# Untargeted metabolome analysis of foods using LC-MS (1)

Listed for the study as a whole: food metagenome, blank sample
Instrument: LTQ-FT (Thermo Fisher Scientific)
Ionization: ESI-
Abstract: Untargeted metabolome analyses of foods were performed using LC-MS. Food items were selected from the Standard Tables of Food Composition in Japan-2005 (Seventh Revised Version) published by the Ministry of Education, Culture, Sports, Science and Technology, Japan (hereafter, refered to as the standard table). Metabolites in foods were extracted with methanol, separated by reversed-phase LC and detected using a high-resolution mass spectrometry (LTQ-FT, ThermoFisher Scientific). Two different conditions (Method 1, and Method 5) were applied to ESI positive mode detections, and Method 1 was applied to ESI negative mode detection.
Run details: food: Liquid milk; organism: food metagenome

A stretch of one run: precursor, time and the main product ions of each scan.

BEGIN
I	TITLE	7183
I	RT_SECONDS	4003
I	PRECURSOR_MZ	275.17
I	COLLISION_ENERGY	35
m/z: 257.255 y: 100
m/z: 259.308 y: 2
END

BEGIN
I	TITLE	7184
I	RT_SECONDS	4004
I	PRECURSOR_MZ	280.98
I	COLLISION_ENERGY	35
m/z: 181.033 y: 16
m/z: 218.879 y: 10
m/z: 223.026 y: 8
m/z: 235.101 y: 17
m/z: 237.143 y: 47
m/z: 253.049 y: 11
m/z: 263.160 y: 100
m/z: 263.993 y: 8
m/z: 265.134 y: 32
m/z: 265.857 y: 6
END

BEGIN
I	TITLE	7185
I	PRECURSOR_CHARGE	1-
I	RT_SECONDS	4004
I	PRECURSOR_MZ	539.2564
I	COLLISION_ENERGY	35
m/z: 377.365 y: 100
m/z: 388.059 y: 2
m/z: 403.140 y: 2
m/z: 413.040 y: 6
m/z: 419.013 y: 3
m/z: 493.013 y: 3
m/z: 501.285 y: 3
m/z: 502.906 y: 13
m/z: 521.169 y: 8
m/z: 522.048 y: 9
END

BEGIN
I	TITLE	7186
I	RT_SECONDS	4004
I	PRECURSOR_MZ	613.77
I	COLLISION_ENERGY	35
m/z: 301.935 y: 35
m/z: 451.188 y: 59
m/z: 496.112 y: 37
m/z: 532.535 y: 45
m/z: 567.067 y: 72
m/z: 569.550 y: 47
m/z: 576.156 y: 64
m/z: 578.103 y: 100
m/z: 596.468 y: 77
m/z: 599.018 y: 39
END

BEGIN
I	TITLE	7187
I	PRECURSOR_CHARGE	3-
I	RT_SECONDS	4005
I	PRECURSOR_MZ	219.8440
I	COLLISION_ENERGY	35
m/z: 160.915 y: 4
m/z: 172.681 y: 4
m/z: 175.102 y: 7
m/z: 182.972 y: 3
m/z: 189.393 y: 4
m/z: 191.069 y: 4
m/z: 201.284 y: 35
m/z: 201.925 y: 100
m/z: 203.083 y: 7
m/z: 205.163 y: 5
END

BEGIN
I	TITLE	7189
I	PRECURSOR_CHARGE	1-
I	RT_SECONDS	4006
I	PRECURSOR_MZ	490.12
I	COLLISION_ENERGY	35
m/z: 200.845 y: 1
m/z: 418.214 y: 1
m/z: 452.395 y: 5
m/z: 454.223 y: 100
m/z: 471.439 y: 4
m/z: 472.259 y: 2
END

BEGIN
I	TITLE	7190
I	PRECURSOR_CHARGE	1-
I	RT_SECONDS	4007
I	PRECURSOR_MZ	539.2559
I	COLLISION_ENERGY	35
m/z: 317.147 y: 2
m/z: 377.322 y: 100
m/z: 432.168 y: 3
m/z: 444.031 y: 2
m/z: 455.952 y: 2
m/z: 493.514 y: 2
m/z: 501.137 y: 7
m/z: 503.348 y: 8
m/z: 504.208 y: 3
m/z: 517.070 y: 2
END

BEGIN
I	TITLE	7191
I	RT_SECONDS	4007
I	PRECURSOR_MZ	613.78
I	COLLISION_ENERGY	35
m/z: 459.498 y: 81
m/z: 529.293 y: 47
m/z: 537.215 y: 54
m/z: 559.424 y: 40
m/z: 567.295 y: 41
m/z: 568.294 y: 100
m/z: 569.747 y: 47
m/z: 579.528 y: 51
m/z: 597.153 y: 91
m/z: 599.119 y: 79
END

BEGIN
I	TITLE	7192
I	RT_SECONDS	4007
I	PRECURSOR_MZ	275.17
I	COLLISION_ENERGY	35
m/z: 170.900 y: 1
m/z: 195.148 y: 2
m/z: 230.964 y: 2
m/z: 257.228 y: 100
m/z: 259.065 y: 2
END

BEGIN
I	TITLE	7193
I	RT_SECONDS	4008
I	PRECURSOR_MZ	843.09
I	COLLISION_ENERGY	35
m/z: 577.311 y: 75
m/z: 778.911 y: 100
m/z: 796.478 y: 24
m/z: 797.406 y: 47
m/z: 802.352 y: 71
m/z: 806.781 y: 25
m/z: 807.566 y: 52
m/z: 812.692 y: 23
m/z: 819.735 y: 56
m/z: 824.726 y: 71
END

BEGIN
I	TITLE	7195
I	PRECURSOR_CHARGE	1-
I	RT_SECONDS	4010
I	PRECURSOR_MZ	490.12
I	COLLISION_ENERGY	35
m/z: 393.448 y: 1
m/z: 451.224 y: 1
m/z: 452.162 y: 4
m/z: 452.936 y: 1
m/z: 454.281 y: 100
m/z: 455.167 y: 2
m/z: 471.131 y: 2
m/z: 472.574 y: 5
m/z: 473.467 y: 1
m/z: 475.470 y: 2
END

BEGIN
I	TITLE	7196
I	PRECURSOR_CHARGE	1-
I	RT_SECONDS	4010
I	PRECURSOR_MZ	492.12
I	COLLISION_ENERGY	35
m/z: 209.096 y: 2
m/z: 295.288 y: 2
m/z: 429.490 y: 2
m/z: 445.396 y: 12
m/z: 446.412 y: 3
m/z: 454.208 y: 53
m/z: 455.327 y: 26
m/z: 456.271 y: 100
m/z: 469.000 y: 2
m/z: 474.325 y: 2
END

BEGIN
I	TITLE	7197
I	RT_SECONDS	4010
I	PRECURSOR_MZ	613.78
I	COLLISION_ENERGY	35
m/z: 444.407 y: 30
m/z: 455.412 y: 31
m/z: 470.663 y: 31
m/z: 484.238 y: 41
m/z: 533.144 y: 21
m/z: 566.886 y: 35
m/z: 569.838 y: 100
m/z: 573.145 y: 29
m/z: 577.184 y: 59
m/z: 595.807 y: 36
END

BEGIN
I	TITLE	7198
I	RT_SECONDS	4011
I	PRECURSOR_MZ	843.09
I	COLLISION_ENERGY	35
m/z: 454.321 y: 41
m/z: 482.932 y: 47
m/z: 559.294 y: 88
m/z: 715.839 y: 52
m/z: 738.797 y: 35
m/z: 745.407 y: 100
m/z: 770.572 y: 48
m/z: 794.990 y: 51
m/z: 796.651 y: 29
m/z: 824.722 y: 88
END

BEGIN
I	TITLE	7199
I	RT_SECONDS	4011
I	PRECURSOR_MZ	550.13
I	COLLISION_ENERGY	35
m/z: 219.850 y: 90
m/z: 454.310 y: 58
m/z: 460.364 y: 10
m/z: 482.127 y: 8
m/z: 488.289 y: 18
m/z: 505.546 y: 41
m/z: 511.917 y: 17
m/z: 514.135 y: 100
m/z: 518.228 y: 12
m/z: 532.035 y: 8
END

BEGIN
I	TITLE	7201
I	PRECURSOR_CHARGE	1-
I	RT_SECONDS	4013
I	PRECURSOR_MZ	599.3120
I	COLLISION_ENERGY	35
m/z: 222.888 y: 2
m/z: 241.107 y: 42
m/z: 283.267 y: 100
m/z: 315.104 y: 26
m/z: 333.202 y: 3
m/z: 418.742 y: 3
m/z: 419.366 y: 35
m/z: 531.087 y: 3
m/z: 569.103 y: 2
m/z: 581.379 y: 4
END

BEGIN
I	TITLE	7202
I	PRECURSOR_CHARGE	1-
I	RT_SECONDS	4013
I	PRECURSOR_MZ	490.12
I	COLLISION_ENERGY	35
m/z: 292.947 y: 2
m/z: 316.084 y: 2
m/z: 443.809 y: 2
m/z: 451.364 y: 1
m/z: 452.223 y: 5
m/z: 454.230 y: 100
m/z: 455.108 y: 2
m/z: 471.123 y: 3
m/z: 472.003 y: 1
END

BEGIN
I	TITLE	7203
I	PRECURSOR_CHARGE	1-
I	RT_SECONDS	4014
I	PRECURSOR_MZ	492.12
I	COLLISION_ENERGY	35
m/z: 321.726 y: 2
m/z: 361.124 y: 1
m/z: 445.404 y: 13
m/z: 446.316 y: 4
m/z: 447.293 y: 3
m/z: 454.183 y: 33
m/z: 455.331 y: 17
m/z: 456.213 y: 100
m/z: 473.392 y: 4
m/z: 474.506 y: 3
END

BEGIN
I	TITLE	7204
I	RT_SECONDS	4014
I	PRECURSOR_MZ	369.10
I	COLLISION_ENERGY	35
m/z: 138.939 y: 1
m/z: 155.157 y: 2
m/z: 233.118 y: 1
m/z: 285.138 y: 3
m/z: 289.715 y: 1
m/z: 323.073 y: 100
m/z: 325.200 y: 4
m/z: 332.738 y: 1
m/z: 333.384 y: 4
m/z: 351.299 y: 11
END

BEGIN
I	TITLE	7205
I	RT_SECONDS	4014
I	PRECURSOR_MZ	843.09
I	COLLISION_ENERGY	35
m/z: 315.165 y: 27
m/z: 446.511 y: 18
m/z: 747.303 y: 68
m/z: 785.052 y: 82
m/z: 812.997 y: 24
m/z: 814.918 y: 20
m/z: 821.875 y: 100
m/z: 824.698 y: 49
END

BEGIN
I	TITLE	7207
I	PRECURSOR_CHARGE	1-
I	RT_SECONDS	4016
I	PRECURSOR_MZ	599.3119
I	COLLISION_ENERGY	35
m/z: 223.108 y: 5
m/z: 241.040 y: 95
m/z: 259.221 y: 3
m/z: 315.150 y: 89
m/z: 333.301 y: 3
m/z: 393.075 y: 3
m/z: 419.263 y: 100
m/z: 556.135 y: 3
m/z: 562.514 y: 3
m/z: 581.020 y: 8
END

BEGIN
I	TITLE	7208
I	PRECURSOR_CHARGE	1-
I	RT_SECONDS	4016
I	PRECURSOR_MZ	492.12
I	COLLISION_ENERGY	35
m/z: 406.925 y: 2
m/z: 432.354 y: 2
m/z: 445.494 y: 8
m/z: 448.050 y: 2
m/z: 454.201 y: 42
m/z: 455.379 y: 24
m/z: 456.242 y: 100
m/z: 457.199 y: 2
m/z: 473.514 y: 2
m/z: 474.413 y: 2
END

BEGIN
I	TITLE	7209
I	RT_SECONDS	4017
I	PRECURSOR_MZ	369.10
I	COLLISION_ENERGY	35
m/z: 160.939 y: 1
m/z: 197.250 y: 1
m/z: 309.360 y: 4
m/z: 323.183 y: 100
m/z: 325.384 y: 2
m/z: 333.168 y: 5
m/z: 341.248 y: 1
m/z: 350.202 y: 3
m/z: 351.274 y: 11
END

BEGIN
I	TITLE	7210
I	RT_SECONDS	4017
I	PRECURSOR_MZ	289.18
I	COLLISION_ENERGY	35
m/z: 271.155 y: 100
m/z: 273.246 y: 1
END

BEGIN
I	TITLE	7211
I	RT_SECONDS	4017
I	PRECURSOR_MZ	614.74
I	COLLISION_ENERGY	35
m/z: 361.932 y: 43
m/z: 476.761 y: 43
m/z: 547.188 y: 40
m/z: 568.366 y: 50
m/z: 578.326 y: 100
m/z: 579.235 y: 41
m/z: 592.137 y: 43
m/z: 596.462 y: 83
m/z: 597.149 y: 26
m/z: 597.960 y: 89
END

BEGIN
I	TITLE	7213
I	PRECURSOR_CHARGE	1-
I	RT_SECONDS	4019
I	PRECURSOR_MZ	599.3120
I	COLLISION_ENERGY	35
m/z: 223.052 y: 2
m/z: 241.070 y: 27
m/z: 259.070 y: 1
m/z: 283.349 y: 100
m/z: 315.120 y: 37
m/z: 419.276 y: 44
m/z: 420.137 y: 1
m/z: 437.483 y: 2
m/z: 571.862 y: 1
m/z: 581.114 y: 2
END

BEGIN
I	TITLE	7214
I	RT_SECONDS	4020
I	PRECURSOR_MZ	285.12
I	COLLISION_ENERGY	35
m/z: 166.962 y: 3
m/z: 191.204 y: 4
m/z: 211.238 y: 4
m/z: 223.145 y: 10
m/z: 241.281 y: 22
m/z: 249.197 y: 4
m/z: 257.237 y: 4
m/z: 267.127 y: 100
m/z: 268.109 y: 3
m/z: 269.269 y: 14
END

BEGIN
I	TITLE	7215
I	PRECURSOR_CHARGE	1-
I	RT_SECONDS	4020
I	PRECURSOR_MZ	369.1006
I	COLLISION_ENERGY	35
m/z: 183.180 y: 2
m/z: 193.065 y: 2
m/z: 274.302 y: 2
m/z: 283.169 y: 2
m/z: 311.280 y: 1
m/z: 323.104 y: 100
m/z: 325.189 y: 4
m/z: 330.875 y: 2
m/z: 333.193 y: 4
m/z: 351.159 y: 23
END

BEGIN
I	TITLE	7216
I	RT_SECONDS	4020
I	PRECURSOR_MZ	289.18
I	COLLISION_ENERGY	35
m/z: 245.138 y: 1
m/z: 271.176 y: 100
m/z: 273.109 y: 2
END

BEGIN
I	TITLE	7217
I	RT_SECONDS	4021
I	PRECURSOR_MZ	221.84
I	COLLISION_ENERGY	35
m/z: 102.962 y: 4
m/z: 109.858 y: 7
m/z: 113.117 y: 7
m/z: 160.835 y: 5
m/z: 177.062 y: 7
m/z: 178.195 y: 5
m/z: 193.044 y: 16
m/z: 203.220 y: 19
m/z: 203.898 y: 100
m/z: 205.028 y: 17
END
